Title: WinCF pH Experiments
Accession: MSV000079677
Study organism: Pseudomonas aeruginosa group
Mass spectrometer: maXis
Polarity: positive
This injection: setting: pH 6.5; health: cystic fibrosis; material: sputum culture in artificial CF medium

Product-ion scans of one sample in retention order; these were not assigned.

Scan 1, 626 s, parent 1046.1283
Product m/z   abundance
    510.562       100.0
    511.565        42.9
    466.537        13.2
    512.571         5.8
    508.542         5.4
    467.534         4.6
    513.573         3.9
    511.488         3.8
    507.520         3.2
    725.531         3.2
    320.111         3.2

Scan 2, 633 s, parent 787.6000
Product m/z   abundance
    184.073       100.0
    185.077        17.8
    466.530        16.6
    164.008        12.5
    787.596        11.8
    538.588        11.7
    124.087        11.5
    249.185         8.9
    430.162         8.0
    271.123         7.8
    510.560         7.6
    141.102         6.4
    323.211         6.4
    467.531         6.4
    176.086         6.3
    536.583         6.3
    146.982         6.2
    186.081         6.2
    265.131         6.2
    267.047         6.2
    484.366         6.2
     56.972         6.0
    237.141         6.0
    521.460         6.0
    725.564         6.0
    147.986         5.9
    747.473         5.8
    215.148         5.7
    647.501         5.7
    251.129         5.6
    501.386         5.6
    771.926         5.5
    250.181         5.4
    522.582         5.3
    644.614         5.3
    214.117         5.2

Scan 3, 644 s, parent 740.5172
Product m/z   abundance
    164.008       100.0
    697.469        24.9
    120.966        21.1
    204.121        17.3
    738.514        17.0
    209.100        16.4
    738.630        16.4
    740.515        15.6
    177.114        15.5
    413.271        15.5
    601.513        14.9
    239.917        13.1
    466.537        11.5
    599.489        10.8
    303.222        10.6
    164.047        10.5
    441.223        10.3
    430.343        10.2
    590.884         9.9
    602.512         9.9
    603.525         9.9
    617.492         9.6
    597.495         9.4
    339.302         9.3
    372.261         9.3
    696.477         9.3
    682.484         9.1
    695.474         9.0
    381.219         8.9
    207.127         8.7
    130.096         8.6
    465.368         8.6
    587.560         8.6
    147.006         8.4
    165.008         8.4
    695.759         8.4

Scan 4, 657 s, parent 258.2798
Product m/z   abundance
    175.062       100.0
    147.070        18.8
    146.061        18.4
    176.068        13.9
    174.059         8.6
    189.079         8.5
    186.057         8.2
    134.062         8.0
    109.104         6.6
    215.093         6.1
    132.069         6.1
    120.054         5.6
    159.048         5.6
    188.069         5.6
    201.082         5.4
     96.912         5.3
    105.032         5.2
    200.097         5.2
    186.095         5.0
    240.142         5.0
     79.057         4.7
    172.076         4.7
    184.102         4.7
    189.101         4.7
    148.093         4.6
    124.051         4.5
    216.103         4.5
    144.081         4.5
    184.078         4.4
    138.084         4.3
    190.082         4.3
    120.083         4.1
    156.173         4.1
    198.086         4.1
    160.042         4.0
    162.091         4.0

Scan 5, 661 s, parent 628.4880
Product m/z   abundance
    560.501       100.0
    561.504        52.1
    562.500        10.1
    359.023        10.0
    165.118         7.6
    345.201         7.5
    625.599         7.3
    148.100         7.1
    217.150         6.8
    118.087         6.7
    626.395         6.6
    365.253         6.5
    402.130         6.2
    559.684         6.2
    479.388         6.1
    339.288         6.0
    365.356         6.0
    626.527         5.9
    271.267         5.8
    282.279         5.8
    284.316         5.8
    554.687         5.8
    560.607         5.6
    217.182         5.5
    313.275         5.5
    461.291         5.5
    120.083         5.4
    269.268         5.3
    433.822         5.3
    130.084         5.2
    330.355         5.2
    355.298         5.2
    343.224         5.0
    467.537         4.8
    298.204         4.7
    271.140         4.6

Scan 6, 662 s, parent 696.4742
Product m/z   abundance
    560.502       100.0
    561.512        38.4
    562.499        15.6
    309.283        14.3
    694.640        13.6
    560.578        10.2
    163.074         9.6
    163.097         9.6
    557.026         9.2
    286.317         9.1
    393.232         8.9
    561.554         8.8
    426.358         8.5
    554.549         7.8
    590.586         7.8
    161.017         7.6
    358.211         7.6
    693.429         7.6
    413.333         7.5
    434.477         7.5
    440.401         7.5
    552.532         7.4
    427.347         7.2
    111.115         7.1
    264.265         7.1
    657.421         7.1
    201.167         6.9
    313.270         6.9
    413.292         6.9
    597.451         6.9
    327.227         6.8
    582.494         6.8
    412.376         6.7
    424.496         6.7
    599.527         6.7
    681.536         6.5

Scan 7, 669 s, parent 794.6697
Product m/z   abundance
    132.122       100.0
    663.557        73.6
    664.558        66.7
    607.484        65.3
    130.117        53.4
    260.201        36.5
    130.084        34.5
    134.093        22.7
    608.485        22.5
    685.571        21.9
    727.682        20.9
    135.110        20.1
    551.411        19.1
    609.490        17.2
    665.555        17.2
    536.670        16.4
    685.534        14.8
    726.674        14.4
    137.129        13.8
    134.117        13.2
    271.231        13.2
    184.101        13.0
    128.113        12.8
    131.116        12.8
    258.035        12.8
    135.023        12.6
    129.084        12.4
    137.050        12.4
    633.093        12.4
    136.109        12.2
    126.104        12.0
    403.394        12.0
    791.931        11.8
    133.124        11.2
    135.090        11.2
    258.185        11.2

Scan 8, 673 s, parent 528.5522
Product m/z   abundance
    528.547       100.0
    526.530        24.3
    525.580        17.9
    119.094        14.2
    485.436        12.0
    120.967        11.3
    258.309        11.3
    111.119        11.1
    526.584        10.9
    148.093        10.6
    286.302        10.1
    121.067         9.9
    224.109         9.7
    356.269         9.7
    411.383         9.7
    130.099         9.6
    260.165         9.6
    208.177         9.2
    138.903         9.1
    221.182         9.1
    276.208         9.1
    382.130         9.1
    140.141         8.7
    236.167         8.7
    469.165         8.7
    199.096         8.4
    242.285         8.4
    526.299         8.4
    485.362         8.2
    494.535         8.2
    253.083         8.0
    359.292         8.0
    415.243         8.0
    236.265         7.9
    238.243         7.9
    283.319         7.9

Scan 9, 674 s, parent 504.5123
Product m/z   abundance
    504.515       100.0
    284.314        13.7
    162.137        13.5
    501.530        13.1
    192.175        12.9
    363.214        12.7
    324.343        12.5
    195.143        12.0
    265.288        11.8
    302.231        11.8
    124.082        11.4
    218.086        11.4
    251.127        11.2
    339.205        11.0
    385.272        11.0
    162.998        10.6
    479.529        10.5
    134.991        10.3
    266.945        10.3
    264.237        10.1
    501.945         9.9
    319.063         9.7
    370.393         9.7
    305.200         9.5
    490.543         9.5
    256.264         9.3
    301.147         9.3
    301.205         9.3
    351.252         9.3
    445.926         9.3
    461.323         9.3
    319.269         9.1
    501.477         9.1
    502.479         9.1
    236.971         8.9
    270.326         8.7

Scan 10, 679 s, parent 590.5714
Product m/z   abundance
    590.566       100.0
    283.282        23.0
    403.383        15.4
     97.102        14.3
    177.117        13.4
    494.567        13.2
    310.315        12.8
    195.126        12.6
    403.292        12.1
    313.312        11.3
    425.180        11.3
    165.167        11.0
    268.290        11.0
    455.844        10.8
    216.184        10.6
    349.198        10.6
    588.498        10.6
    256.150        10.2
    308.290        10.2
    323.294        10.2
    135.099        10.0
    282.279        10.0
    311.338        10.0
    166.098         9.9
    587.494         9.9
    334.218         9.3
    413.042         9.3
    285.041         9.1
    312.261         9.1
    278.283         8.9
    575.492         8.9
    588.574         8.9
    573.510         8.7
    327.115         8.6
    349.320         8.6
    352.332         8.6

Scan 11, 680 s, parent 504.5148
Product m/z   abundance
    504.514       100.0
    489.785        13.8
    501.523        12.5
    133.083        12.0
    242.288        10.6
    297.295        10.6
    228.237        10.3
    425.410         9.9
    477.507         9.6
    256.264         9.3
     91.055         8.9
    124.085         8.9
    502.421         8.6
    193.082         8.4
    212.234         8.4
    282.269         8.3
    284.287         8.3
    463.373         8.3
    270.313         8.1
    502.524         8.1
    316.232         7.9
    371.997         7.9
    447.349         7.9
    413.305         7.7
    502.335         7.2
    451.187         7.1
    461.412         7.1
    240.268         6.7
    238.254         6.4
    294.311         6.4
    501.431         6.4
    502.478         6.4
    264.268         6.2
    407.329         6.1
     98.956         5.9
    293.166         5.9

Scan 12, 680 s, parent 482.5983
Product m/z   abundance
    254.320       100.0
    258.314        31.6
    240.301        28.1
    226.284        27.3
    230.281        22.1
    286.354        16.9
    227.285        16.5
    255.323        14.4
    259.319        11.3
    296.084         9.4
    415.010         8.8
    454.132         8.6
    212.266         8.4
    168.196         8.3
    249.143         8.1
    479.138         7.6
    333.278         7.4
    462.426         7.4
    111.133         7.3
    185.160         7.3
    202.203         7.3
    479.367         7.3
    126.148         7.1
    243.021         6.8
    303.366         6.8
    319.307         6.8
    292.116         6.7
    420.442         6.7
    480.767         6.7
    260.319         6.6
    395.218         6.6
    241.305         6.5

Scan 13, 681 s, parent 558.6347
Product m/z   abundance
    556.660       100.0
    305.180        19.4
    495.082        18.9
    555.640        17.1
    224.093        16.1
    263.308        15.4
    193.038        14.3
    302.176        14.3
    195.142        13.8
    275.105        13.4
    363.234        13.1
    294.332        12.4
    181.192        12.0
    226.190        12.0
    516.578        12.0
    132.120        11.5
    226.977        11.5
    556.336        11.5
    228.225        11.3
    510.598        11.3
    521.472        11.3
    263.118        11.1
    471.507        10.8
    389.465        10.6
    512.581        10.6
    556.444        10.6
    270.315        10.4
    433.380        10.4
    201.235        10.1
    256.259        10.1
    527.591        10.1
    515.493         9.9
    518.594         9.9
    539.456         9.7
    556.539         9.7
    296.334         9.4

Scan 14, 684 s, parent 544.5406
Product m/z   abundance
    542.556       100.0
    544.537        92.9
    541.552        77.5
    263.176        15.6
    542.616        14.4
    343.212        13.6
    526.040        13.4
    487.296        12.6
    143.109        12.4
    269.136        12.2
    230.081        11.8
    247.209        11.6
    524.532        11.6
    281.210        11.0
    502.182        10.5
    149.081        10.3
    233.081        10.1
    303.308        10.1
    523.509        10.1
    267.287         9.9
    539.963         9.7
    270.975         9.5
    285.305         9.3
    389.306         9.3
    414.257         9.3
    459.307         9.3
    541.465         9.3
    133.080         9.1
    284.953         9.1
    109.060         8.9
    284.285         8.7
    540.739         8.7
    266.278         8.5
    330.173         8.3
    520.416         8.3
    220.003         8.1

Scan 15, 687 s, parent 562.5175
Product m/z   abundance
    562.518       100.0
    506.558        41.7
    533.586        23.1
    284.298        21.6
    264.274        20.7
    308.297        20.4
    227.205        18.3
    560.524        18.3
    542.685        16.6
    132.019        16.3
    282.323        16.3
    296.299        16.3
    534.648        16.0
    544.511        16.0
    149.019        15.7
    291.969        15.7
    559.410        15.7
    559.561        15.7
    125.072        14.5
    170.970        14.5
    265.269        14.5
    268.296        14.5
    546.598        14.2
    282.283        13.9
    294.277        13.9
    509.511        13.9
    163.153        13.6
    254.276        13.6
    286.315        13.6
    357.139        13.6
    179.069        13.3
    270.310        13.3
    523.161        13.3
    525.509        13.3
    325.296        13.0
    331.296        13.0

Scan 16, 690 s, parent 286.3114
Product m/z   abundance
    175.062       100.0
    186.057        89.5
    176.067        39.0
    188.069        38.7
    146.062        35.2
    147.072        32.3
    226.090        24.9
    199.070        20.2
    200.072        19.7
    127.132        19.4
    159.069        19.4
    204.099        19.4
    272.252        19.1
    142.163        18.5
    202.086        18.5
    227.086        17.3
    124.078        17.0
    138.106        16.4
    151.113        16.4
    170.104        16.4
    203.066        16.4
    202.136        15.5
    210.088        15.5
    131.075        15.2
    135.132        15.2
    272.114        15.0
    135.077        14.4
    214.136        14.4
    104.047        14.1
    179.086        14.1
    189.077        14.1
    230.046        13.8
    130.167        13.5
    149.039        13.5
    112.056        13.2
    174.075        13.2

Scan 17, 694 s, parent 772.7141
Product m/z   abundance
    494.564       100.0
    495.569        53.9
    496.568        17.2
    770.763        12.0
    482.533        10.3
    769.677         9.3
    185.093         8.2
    317.190         7.7
    357.154         7.7
    713.573         7.7
    273.189         7.6
    770.678         7.5
    121.065         7.4
    404.898         7.3
    379.905         7.0
    754.067         7.0
    633.507         6.8
    184.075         6.6
    702.632         6.6
    340.285         6.4
    341.299         6.4
    313.275         6.3
    575.501         6.3
    578.504         6.3
    361.347         6.2
    164.006         6.1
    179.010         6.1
    196.871         6.1
    465.532         6.1
    614.596         6.1
    146.010         5.9
    340.050         5.9
    486.486         5.9
    497.575         5.9
    631.520         5.9
    233.012         5.8

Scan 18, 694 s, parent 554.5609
Product m/z   abundance
    264.269       100.0
    265.272        48.2
    282.280        35.0
    554.564        26.0
    552.610        15.9
    296.330        15.7
    492.549        13.2
    252.267        11.7
    278.283        10.6
    493.553        10.5
    268.295         7.5
    297.336         7.2
    534.605         7.0
    269.222         6.8
    250.254         6.7
    282.312         6.4
    253.271         6.1
    551.639         5.6
    279.292         5.5
    494.563         5.5
    256.265         4.9
    267.146         4.9
    300.285         4.7
    193.146         4.6
    298.313         4.6
    262.224         4.5
    271.275         4.4
    283.279         4.1
    495.574         4.1
    121.103         4.1
    284.277         4.1
    347.180         4.1
    124.073         4.0
    256.290         3.9
    165.124         3.8
    149.133         3.8

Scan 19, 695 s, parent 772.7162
Product m/z   abundance
    494.566       100.0
    495.568        35.8
    770.676        14.9
    264.268         9.1
    184.072         9.0
    578.518         8.1
    769.664         7.8
    120.967         7.5
    577.521         7.5
    276.161         6.5
    769.701         6.5
    644.631         6.4
    645.545         6.3
    161.120         6.2
    269.213         6.2
    419.267         6.2
    421.324         6.2
    313.270         6.1
    124.091         5.9
    483.528         5.8
    702.510         5.8
    769.482         5.8
    416.889         5.7
    729.469         5.7
    266.285         5.6
    175.138         5.4
    118.970         5.3
    289.228         5.3
    492.812         5.3
    497.551         5.3
    703.646         5.3
    329.165         5.2
    461.425         5.2
    493.571         5.2
    178.113         5.2
    494.660         5.2

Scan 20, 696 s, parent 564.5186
Product m/z   abundance
    564.518       100.0
    533.576        16.5
    562.525        16.0
    282.308        15.1
    264.270        13.9
    296.292        13.7
    284.298        10.9
    335.251        10.3
    268.302         9.5
    506.575         9.5
    150.020         8.9
    310.306         8.9
    494.579         8.9
    123.081         8.7
    534.579         8.5
    226.951         8.4
    464.749         8.3
    124.087         8.0
    283.272         8.0
    303.265         7.9
    319.155         7.7
    285.290         7.5
    509.544         7.5
    517.005         7.5
    154.091         7.3
    364.298         7.3
    561.551         7.3
    149.018         7.2
    300.289         7.2
    361.069         7.2
    548.548         6.8
    483.533         6.7
    522.555         6.4
    523.559         6.4
    130.096         6.3
    507.565         6.3

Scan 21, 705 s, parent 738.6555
Product m/z   abundance
    164.009       100.0
    482.534        78.9
    494.564        51.2
    738.661        44.5
    599.549        32.4
    672.634        29.1
    597.480        28.1
    620.529        26.8
    619.530        26.4
    673.632        26.4
    145.999        25.8
    122.098        23.4
    470.389        22.4
    615.512        21.7
    736.640        21.7
    353.338        21.1
    200.852        20.7
    277.174        20.7
    369.363        20.4
    673.307        20.4
    683.320        20.4
    405.255        19.4
    114.091        19.1
    399.903        19.1
    377.219        18.7
    496.438        18.7
    630.569        18.7
    102.125        18.4
    695.467        18.4
    184.079        18.1
    486.431        18.1
    576.505        17.7
    577.508        17.7
    220.169        17.4
    698.461        17.4
    120.966        17.1

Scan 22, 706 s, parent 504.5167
Product m/z   abundance
    504.513       100.0
    501.529        28.7
    502.330        17.4
    404.333        16.9
    502.557        16.7
    110.075        16.4
    490.487        16.2
    212.255        15.4
    296.294        15.0
    231.140        14.5
    301.138        14.5
    321.213        11.8
    162.996        11.5
    226.256        11.5
    256.263        11.0
    282.141        11.0
    322.346        10.8
    323.000        10.8
    502.389        10.8
    367.146        10.5
    206.895        10.3
    422.360        10.3
    467.502        10.3
    207.006        10.0
    458.362        10.0
    461.325         9.6
    300.093         9.3
    222.189         9.1
    477.524         9.1
    459.397         8.8
    203.112         8.6
    295.131         8.3
    406.169         8.3
    502.512         8.1
    237.119         7.8
    401.345         7.8

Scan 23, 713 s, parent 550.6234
Product m/z   abundance
    550.626       100.0
    534.560        52.8
    492.545        51.5
    493.553        41.6
    532.541        33.2
    268.301        31.8
    254.285        24.7
    296.333        20.6
    494.560        18.5
    519.563        16.9
    270.314        15.2
    535.566        13.7
    495.348        12.9
    214.257        12.2
    548.451        12.0
    282.283        11.8
    228.234        11.6
    300.294        11.6
    109.104        11.2
    548.488        11.0
    520.548        10.9
    278.284        10.7
     53.900        10.5
    501.471        10.5
    520.776        10.5
    242.300        10.3
    548.590        10.1
    548.349         9.9
    237.105         9.7
    284.293         9.7
    306.325         9.7
    322.316         9.7
    347.139         9.7
    380.390         9.7
    314.305         9.6
    448.944         9.6

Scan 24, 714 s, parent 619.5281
Product m/z   abundance
    619.525       100.0
    264.266        29.7
    282.318        22.1
    617.550        19.6
    283.258        18.9
    282.277        17.7
    165.126        17.5
    617.592        16.2
    166.162        15.2
    242.281        14.9
    250.251        14.9
    167.104        14.1
    313.312        13.9
    296.336        13.7
    602.539        13.7
    124.106        13.5
    356.351        13.5
    315.197        13.3
    596.912        13.3
    124.082        13.0
    284.260        13.0
    255.047        12.6
    616.502        12.6
    177.113        12.4
    473.289        12.4
    179.066        12.2
    269.105        12.0
    125.091        11.8
    342.301        11.8
    200.955        11.4
    280.257        11.4
    363.281        11.4
    534.598        11.4
    207.179        10.9
    290.287        10.7
    282.308        10.5

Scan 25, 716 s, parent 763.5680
Product m/z   abundance
    184.073       100.0
    482.530        83.9
    483.534        35.3
    763.579        30.9
    495.568        26.0
    260.164        18.9
    484.520        16.3
    185.081        14.3
    186.155        14.1
    494.563        13.3
    721.513        13.3
    359.246        12.9
    521.575        12.7
    115.080        11.7
    761.605        11.7
    259.290        11.3
    282.286        11.1
    124.089        11.0
    561.534        10.8
    761.515        10.8
    120.966        10.6
    174.148        10.4
    216.927        10.4
    424.742        10.4
    265.284        10.2
    667.551        10.2
    216.120        10.1
    587.523        10.1
    261.166         9.9
    743.689         9.9
    761.648         9.9
    135.120         9.7
     96.922         9.5
    441.219         9.5
    365.128         9.4
    549.471         9.4

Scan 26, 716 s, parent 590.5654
Product m/z   abundance
    590.566       100.0
    587.429        24.7
    588.631        22.6
    146.929        22.3
    256.312        18.8
    211.048        18.5
    127.109        18.2
    137.103        17.1
    135.115        16.6
    331.154        16.6
    215.997        16.0
    221.128        16.0
    588.533        16.0
    349.231        15.8
    293.136        15.5
    207.182        15.2
    264.271        15.2
    483.549        14.4
    184.888        14.1
    541.477        13.9
    124.086        13.6
    519.407        13.3
    588.333        13.3
    290.280        13.0
    547.497        13.0
    166.096        12.8
    310.174        12.8
    363.103        12.8
    202.036        12.5
    533.555        12.5
    137.082        12.2
    305.258        12.2
    213.112        12.0
    493.279        12.0
    495.551        11.7
    501.511        11.7

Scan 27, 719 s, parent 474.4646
Product m/z   abundance
    474.468       100.0
    431.359        51.4
    161.100        44.6
    209.130        42.6
    271.016        40.6
    205.159        39.2
    166.091        38.5
    150.137        35.8
    472.407        35.8
    304.255        34.4
    286.150        33.8
    200.131        31.1
    307.189        30.4
     98.919        28.4
    270.136        27.0
    352.187        27.0
    427.270        26.3
    471.345        25.0
    245.118        23.0
    472.499        20.9
    429.384        19.6
    121.098        18.2
    387.318        17.6
    409.189        16.9

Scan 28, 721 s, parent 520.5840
Product m/z   abundance
    520.584       100.0
    482.529        45.5
    270.312        32.8
    254.282        25.9
    464.512        24.7
    133.104        22.6
    252.269        22.3
    307.678        21.4
    272.295        19.6
    267.286        19.0
    158.966        18.4
    186.090        18.1
    215.000        17.5
    264.271        17.5
    334.212        17.5
    148.089        17.2
    517.237        17.2
    518.529        16.9
    256.266        16.3
    473.356        16.3
    271.321        15.7
    282.298        15.7
    506.512        15.7
    211.124        15.1
    243.153        15.1
    266.277        15.1
    268.294        15.1
    283.283        14.2
    414.726        14.2
    509.913        14.2
    216.975        13.9
    254.252        13.9
    125.128        13.5
    206.049        13.5
    412.975        13.5
    464.304        13.5

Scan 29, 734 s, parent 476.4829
Product m/z   abundance
    476.483       100.0
    273.111        14.4
    223.889        13.6
    107.042        13.4
    214.254        12.3
    447.425        12.3
    343.217        11.7
    443.385        11.7
    137.075        11.3
    364.149        11.1
    113.068        10.1
    286.308        10.1
    123.094         9.9
    373.398         9.7
    473.327         9.5
    112.072         9.3
    277.206         9.3
    259.056         9.1
    307.126         9.1
    474.491         9.1
     97.098         8.9
    360.973         8.7
    172.168         8.5
    249.127         8.5
    343.921         8.5
    403.224         8.5
    367.925         8.3
    283.269         8.1
    220.151         7.5
    158.983         7.3
    464.517         7.3
    474.316         7.3
    263.087         6.5
    433.223         6.3
    256.264         5.7
    429.207         5.5

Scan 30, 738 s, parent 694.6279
Product m/z   abundance
    694.630       100.0
    311.289        15.0
    483.530        14.9
    309.279        13.0
    538.607        12.2
    482.530        10.9
    185.112        10.6
    312.306        10.6
    551.524        10.6
     74.994         9.5
    111.115         8.9
    393.350         8.7
    118.085         8.3
    184.073         8.2
    154.098         8.1
    175.035         7.8
    334.316         7.8
    213.164         7.7
    313.294         7.7
    494.582         7.5
    158.958         7.4
    539.606         7.4
    592.613         7.3
    691.460         7.3
    237.117         7.1
    238.159         7.1
    314.268         7.1
    413.369         7.1
    425.323         7.1
    255.117         7.0
    564.571         7.0
    260.164         6.8
    677.680         6.7
    124.084         6.6
    216.085         6.6
    262.268         6.6
